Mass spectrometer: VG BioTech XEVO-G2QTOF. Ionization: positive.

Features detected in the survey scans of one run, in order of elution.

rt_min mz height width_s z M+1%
2.38 154.991 1.7e2 1 - -
2.38 112.016 1.4e2 2 - -
2.38 307.078 1.2e2 4 - -
2.38 620.252 1.8e2 2 - -
2.38 139.003 1.3e2 5 - -
2.38 331.076 1.2e2 3 - -
2.39 169.047 1.3e2 3 - -
2.39 184.098 3.1e2 3 - -
2.39 153.054 1.7e2 4 - -
2.40 193.069 1.4e2 2 - -
2.41 113.967 1.8e2 3 - -
2.41 148.058 1.4e2 5 - -
2.41 373.104 1.4e2 4 - -
2.41 146.117 1.3e2 3 - -
2.42 182.984 3.2e2 16 - -
2.42 129.017 1.8e2 3 - -
2.45 158.084 1.1e2 7 - -
2.46 158.080 2.5e2 5 - -
2.46 115.086 1.2e2 4 - -
2.47 283.165 3.3e2 3 - -
2.47 516.234 1.4e2 5 - -
2.47 709.199 1.3e2 5 - -
2.48 606.241 3.6e2 3 - -
2.49 130.010 1.1e2 7 - -
2.51 147.046 2.3e2 5 - -
2.51 158.003 2.1e2 4 - -
2.52 202.951 3.0e2 6 - -
2.52 762.269 1.1e2 3 - -
2.53 954.341 3.1e2 5 - -
2.53 955.332 1.3e2 2 - -
2.53 485.208 1.3e2 3 - -
2.53 179.033 1.3e2 3 - -
2.53 484.184 1.1e2 1 - -
2.54 148.060 1.6e2 5 - -
2.54 115.075 1.3e2 7 - -
2.54 955.360 1.2e2 3 - -
2.54 169.977 3.2e2 10 - -
2.54 207.051 1.1e2 3 - -
2.55 484.205 2.7e2 6 - -
2.55 153.053 2.5e2 4 - -
2.55 308.088 2.0e2 2 - -
2.56 212.068 1.3e2 2 - -
2.56 159.966 1.3e2 2 - -
2.56 182.990 1.3e2 3 - -
2.56 281.100 1.2e2 3 - -
2.57 112.016 1.6e2 3 - -
2.57 154.991 1.8e2 5 - -
2.57 195.063 1.7e2 3 - -
2.57 413.082 1.6e2 3 - -
2.58 335.110 3.6e2 3 - -
2.58 342.215 3.2e2 3 - -
2.58 454.190 1.7e2 6 - -
2.58 135.102 1.6e2 3 - -
2.58 111.020 3.7e2 5 - -
2.58 646.254 3.3e2 3 - -
2.58 168.062 1.9e2 2 - -
2.58 156.963 1.1e2 5 - -
2.59 985.365 2.4e2 2 - -
2.59 616.249 1.3e2 2 - -
2.59 139.034 1.8e2 2 - -
2.59 130.050 1.7e2 3 - -
2.59 160.092 1.4e2 2 - -
2.59 169.085 1.3e2 2 - -
2.59 139.002 1.2e2 2 - -
2.59 129.015 1.4e2 2 - -
2.59 199.989 1.4e2 18 - -
2.60 177.059 3.5e2 1 - -
2.60 646.275 2.9e2 2 - -
2.60 605.229 1.4e2 2 - -
2.60 986.363 1.2e2 2 - -
2.60 646.245 1.9e2 1 - -
2.60 954.330 1.9e2 2 - -
2.60 485.197 1.4e2 2 - -
2.60 1015.354 1.3e2 2 - -
2.60 171.993 2.7e2 2 - -
2.60 235.144 1.9e2 1 - -
2.60 160.100 1.4e2 2 - -
2.60 178.057 1.3e2 2 - -
2.61 171.150 1.1e2 1 - -
2.61 146.118 3.4e2 1 - -
2.61 1014.380 3.2e2 2 1 43
2.61 646.263 2.9e2 2 - -
2.61 322.154 2.6e2 2 - -
2.61 793.285 2.4e2 4 - -
2.61 146.114 2.3e2 3 - -
2.62 793.300 3.0e2 2 - -
2.62 229.157 1.3e2 6 - -
2.62 630.240 1.7e2 3 - -
2.62 156.964 1.6e2 2 - -
2.62 158.000 1.5e2 14 - -
2.62 501.125 1.5e2 2 - -
2.62 647.255 1.3e2 4 - -
2.62 112.020 1.1e2 2 - -
2.63 792.267 2.5e2 2 - -
2.63 474.110 1.5e2 3 - -
2.63 322.147 1.3e2 2 - -
2.63 589.248 1.2e2 5 - -
2.63 1014.366 1.6e2 2 - -
2.63 474.102 1.5e2 6 - -
2.63 147.930 1.7e2 3 - -
